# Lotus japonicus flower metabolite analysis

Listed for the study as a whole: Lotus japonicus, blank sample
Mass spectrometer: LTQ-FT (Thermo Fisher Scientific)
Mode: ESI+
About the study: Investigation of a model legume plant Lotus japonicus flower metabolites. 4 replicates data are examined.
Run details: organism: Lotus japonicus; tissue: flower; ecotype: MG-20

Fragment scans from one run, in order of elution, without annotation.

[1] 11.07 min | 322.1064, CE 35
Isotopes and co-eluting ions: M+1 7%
158.039   7, 176.131   11, 193.070   100, 194.118   6, 233.030   5, 304.118   6

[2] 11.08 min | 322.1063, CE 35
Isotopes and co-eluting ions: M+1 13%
158.037   8, 175.207   4, 176.184   12, 193.022   100, 194.130   7, 233.086   5, 304.080   6

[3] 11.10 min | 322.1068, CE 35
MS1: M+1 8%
158.122   9, 175.088   3, 176.075   12, 193.063   100, 194.075   8, 233.103   4, 304.186   6

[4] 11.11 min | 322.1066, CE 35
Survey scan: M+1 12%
158.073   7, 176.031   11, 193.057   100, 194.060   7, 233.133   4, 304.170   7

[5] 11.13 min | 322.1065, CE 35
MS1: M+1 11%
158.100   6, 175.166   4, 176.105   12, 193.042   100, 194.120   8, 233.043   5, 304.104   6

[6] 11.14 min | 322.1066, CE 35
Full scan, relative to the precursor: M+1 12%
158.056   7, 176.027   14, 193.078   100, 194.072   7, 233.102   5, 304.077   6

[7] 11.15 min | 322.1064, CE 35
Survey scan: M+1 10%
158.073   6, 176.053   14, 193.049   100, 194.171   7, 233.092   5, 304.099   7

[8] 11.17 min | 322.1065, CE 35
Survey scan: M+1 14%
158.029   8, 175.085   3, 176.047   14, 193.072   100, 194.154   6, 233.041   5, 304.114   6

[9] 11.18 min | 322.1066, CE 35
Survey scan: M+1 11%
158.037   7, 175.053   3, 176.079   14, 193.093   100, 194.094   6, 233.043   5, 304.100   7

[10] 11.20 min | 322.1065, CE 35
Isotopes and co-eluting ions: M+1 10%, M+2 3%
158.039   7, 175.083   3, 176.021   11, 193.064   100, 194.183   6, 232.998   5, 304.106   6

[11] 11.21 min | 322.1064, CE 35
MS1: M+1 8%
158.054   7, 175.084   3, 176.055   13, 193.102   100, 194.190   6, 233.082   4, 304.154   6

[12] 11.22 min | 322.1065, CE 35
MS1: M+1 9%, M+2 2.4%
158.095   7, 175.148   4, 176.111   12, 193.002   100, 194.131   8, 233.184   4, 304.098   6

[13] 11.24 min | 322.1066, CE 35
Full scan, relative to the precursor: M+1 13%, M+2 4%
158.001   7, 175.070   3, 176.104   13, 193.061   100, 194.170   6, 233.111   5, 304.090   6

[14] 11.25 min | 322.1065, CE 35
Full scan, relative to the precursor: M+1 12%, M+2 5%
158.121   8, 176.063   14, 193.034   100, 194.136   7, 233.062   5, 304.067   8

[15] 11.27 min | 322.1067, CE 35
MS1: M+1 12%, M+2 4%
158.154   7, 175.067   3, 176.034   12, 193.063   100, 194.102   8, 233.040   5, 304.074   7

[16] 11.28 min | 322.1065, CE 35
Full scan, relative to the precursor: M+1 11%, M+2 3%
158.066   7, 176.048   12, 193.076   100, 194.144   6, 233.089   4, 304.162   5

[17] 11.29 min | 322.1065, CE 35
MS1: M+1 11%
158.039   9, 175.091   4, 176.085   13, 193.100   100, 194.125   7, 233.046   5, 304.144   7

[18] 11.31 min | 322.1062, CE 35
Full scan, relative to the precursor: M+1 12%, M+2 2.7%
158.058   7, 176.042   12, 193.086   100, 194.134   6, 233.058   5, 304.106   6

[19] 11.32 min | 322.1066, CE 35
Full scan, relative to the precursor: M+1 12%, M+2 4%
158.064   6, 176.053   11, 193.039   100, 194.132   7, 233.075   6, 304.101   6

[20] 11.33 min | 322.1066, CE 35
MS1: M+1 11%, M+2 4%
158.028   8, 176.097   12, 193.038   100, 194.128   8, 233.152   5, 304.099   6

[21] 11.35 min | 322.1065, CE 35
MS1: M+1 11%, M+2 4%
158.115   7, 176.036   12, 193.079   100, 194.157   7, 233.028   5, 304.277   5

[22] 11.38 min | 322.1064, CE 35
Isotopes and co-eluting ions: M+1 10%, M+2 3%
158.048   8, 175.078   4, 176.045   13, 193.067   100, 194.180   7, 233.052   5, 304.162   6

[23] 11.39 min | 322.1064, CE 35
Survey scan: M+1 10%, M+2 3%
158.113   7, 176.039   12, 193.096   100, 194.176   7, 233.031   4, 304.111   7

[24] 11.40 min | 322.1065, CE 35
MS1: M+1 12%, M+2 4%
158.042   8, 175.084   3, 176.042   14, 193.032   100, 194.195   7, 233.064   6, 304.073   7

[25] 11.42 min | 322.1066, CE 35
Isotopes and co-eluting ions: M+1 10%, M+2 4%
158.064   9, 175.175   4, 176.103   12, 193.051   100, 194.118   7, 233.098   6, 304.123   7

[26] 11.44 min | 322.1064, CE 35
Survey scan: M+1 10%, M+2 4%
158.033   7, 175.204   3, 176.091   13, 193.055   100, 194.086   6, 233.176   4, 304.121   7

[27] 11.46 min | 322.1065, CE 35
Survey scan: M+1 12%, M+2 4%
158.081   6, 175.073   3, 176.059   12, 193.017   100, 194.118   6, 233.108   4, 304.073   7

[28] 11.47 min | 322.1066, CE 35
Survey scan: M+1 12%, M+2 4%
158.113   8, 175.225   4, 176.075   12, 193.059   100, 194.143   7, 233.139   6, 304.121   6

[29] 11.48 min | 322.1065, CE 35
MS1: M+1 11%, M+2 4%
158.133   7, 176.116   12, 193.044   100, 194.109   7, 233.076   5, 304.104   5

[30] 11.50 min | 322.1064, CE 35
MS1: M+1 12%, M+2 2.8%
158.141   7, 176.044   13, 193.104   100, 194.162   7, 233.130   5, 304.108   6

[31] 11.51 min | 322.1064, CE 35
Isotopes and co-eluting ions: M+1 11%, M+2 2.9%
158.054   7, 176.015   12, 193.084   100, 194.171   8, 233.004   5, 304.060   6

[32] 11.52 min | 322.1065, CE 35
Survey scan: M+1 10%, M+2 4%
158.069   6, 175.000   4, 176.040   14, 193.057   100, 194.157   6, 233.013   5, 304.147   6

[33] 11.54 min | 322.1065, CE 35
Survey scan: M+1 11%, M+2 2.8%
158.123   8, 176.036   14, 193.095   100, 194.170   6, 233.101   5, 304.165   5

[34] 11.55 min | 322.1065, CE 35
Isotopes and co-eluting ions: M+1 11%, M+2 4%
158.111   8, 175.065   4, 176.054   12, 193.035   100, 194.137   7, 233.207   4, 304.102   6

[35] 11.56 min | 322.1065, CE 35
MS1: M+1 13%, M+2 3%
158.091   7, 176.039   13, 193.042   100, 194.057   7, 233.145   4, 304.076   6

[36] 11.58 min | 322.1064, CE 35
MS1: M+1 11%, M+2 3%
158.040   7, 175.148   3, 176.062   13, 193.094   100, 194.174   6, 233.074   4, 304.140   6

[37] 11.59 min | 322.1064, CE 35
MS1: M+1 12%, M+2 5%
158.025   7, 175.090   3, 176.161   13, 193.036   100, 194.029   7, 233.101   5, 304.138   5

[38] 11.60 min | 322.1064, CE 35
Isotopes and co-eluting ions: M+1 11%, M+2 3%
158.024   7, 176.034   12, 193.027   100, 194.118   6, 233.060   6, 304.145   7

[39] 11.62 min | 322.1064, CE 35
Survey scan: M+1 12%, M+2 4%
158.013   7, 175.084   3, 176.014   14, 193.100   100, 194.104   7, 233.055   5, 304.154   6

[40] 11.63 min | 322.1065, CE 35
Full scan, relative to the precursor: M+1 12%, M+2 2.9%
158.070   6, 176.140   13, 193.027   100, 194.128   7, 233.084   5, 304.076   5

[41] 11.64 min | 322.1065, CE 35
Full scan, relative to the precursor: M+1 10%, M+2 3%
158.018   8, 176.069   14, 193.066   100, 194.176   6, 233.003   5, 304.093   7

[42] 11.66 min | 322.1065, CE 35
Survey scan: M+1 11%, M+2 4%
158.122   8, 175.223   3, 176.048   11, 193.079   100, 194.186   6, 233.119   5, 304.065   7

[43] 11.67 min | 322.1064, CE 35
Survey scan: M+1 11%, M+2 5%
158.114   7, 176.111   13, 193.093   100, 194.175   7, 233.085   4, 304.230   7

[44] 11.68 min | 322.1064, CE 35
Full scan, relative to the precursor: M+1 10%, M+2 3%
158.099   7, 176.011   13, 193.082   100, 194.095   7, 233.023   5, 304.155   5

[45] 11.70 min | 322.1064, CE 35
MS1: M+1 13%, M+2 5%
157.984   8, 175.179   3, 176.092   13, 193.041   100, 194.106   7, 233.114   5, 304.109   6

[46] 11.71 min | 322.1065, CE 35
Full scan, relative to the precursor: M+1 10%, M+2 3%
158.008   7, 175.090   3, 176.112   12, 193.039   100, 194.065   6, 233.093   5, 304.163   7

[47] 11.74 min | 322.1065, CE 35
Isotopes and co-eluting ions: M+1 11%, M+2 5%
158.065   8, 175.986   13, 193.089   100, 194.082   6, 232.988   4, 304.118   6

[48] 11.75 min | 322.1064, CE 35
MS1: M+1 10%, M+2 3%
158.135   8, 175.043   3, 176.051   12, 193.026   100, 194.072   7, 233.050   5, 304.107   6

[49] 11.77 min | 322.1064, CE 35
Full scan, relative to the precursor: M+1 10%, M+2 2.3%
158.046   6, 176.006   14, 193.099   100, 194.106   6, 233.008   5, 304.096   6

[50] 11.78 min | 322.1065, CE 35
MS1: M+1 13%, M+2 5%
158.057   7, 175.055   3, 176.032   12, 193.082   100, 194.191   7, 233.086   5, 304.142   6

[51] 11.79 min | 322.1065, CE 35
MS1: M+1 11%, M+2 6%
158.077   7, 175.105   3, 176.036   12, 193.044   100, 194.047   7, 233.078   5, 304.222   6

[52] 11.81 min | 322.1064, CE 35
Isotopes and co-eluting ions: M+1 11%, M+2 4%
158.124   7, 175.043   3, 176.085   13, 193.095   100, 194.163   6, 233.029   5, 304.128   5

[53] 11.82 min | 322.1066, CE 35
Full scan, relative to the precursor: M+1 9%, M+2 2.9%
158.137   8, 175.088   3, 176.123   13, 193.073   100, 194.177   7, 233.102   5, 304.129   6

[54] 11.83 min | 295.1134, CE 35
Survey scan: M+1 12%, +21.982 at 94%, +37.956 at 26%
148.152   21, 249.071   100, 250.082   13

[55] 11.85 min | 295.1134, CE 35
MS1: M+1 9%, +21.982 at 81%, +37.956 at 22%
148.007   40, 249.061   100, 250.064   15

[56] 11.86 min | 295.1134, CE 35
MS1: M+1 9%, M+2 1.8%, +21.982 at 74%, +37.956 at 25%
148.045   54, 249.062   100, 250.087   13

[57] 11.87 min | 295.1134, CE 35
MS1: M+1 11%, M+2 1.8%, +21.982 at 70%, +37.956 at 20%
148.064   69, 249.057   100, 250.049   14

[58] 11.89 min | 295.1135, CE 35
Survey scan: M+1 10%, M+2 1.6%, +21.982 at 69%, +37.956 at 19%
130.129   3, 148.072   75, 249.072   100, 250.184   12

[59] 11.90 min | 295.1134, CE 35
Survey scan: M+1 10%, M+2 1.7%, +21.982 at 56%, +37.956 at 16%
130.072   4, 148.033   100, 249.041   97, 250.092   14

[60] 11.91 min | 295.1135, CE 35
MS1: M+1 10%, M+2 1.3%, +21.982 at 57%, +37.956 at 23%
130.074   4, 148.026   97, 249.042   100, 250.130   15

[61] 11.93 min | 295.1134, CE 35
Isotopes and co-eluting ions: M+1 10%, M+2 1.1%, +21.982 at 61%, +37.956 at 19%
130.134   4, 148.071   100, 249.042   96, 250.173   14

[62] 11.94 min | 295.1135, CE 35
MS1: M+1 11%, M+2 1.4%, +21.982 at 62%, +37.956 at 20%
130.127   3, 148.157   93, 249.091   100, 250.155   14

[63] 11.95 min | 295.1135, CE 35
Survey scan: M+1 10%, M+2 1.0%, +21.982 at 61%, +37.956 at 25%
130.137   4, 148.064   93, 249.059   100, 250.140   13
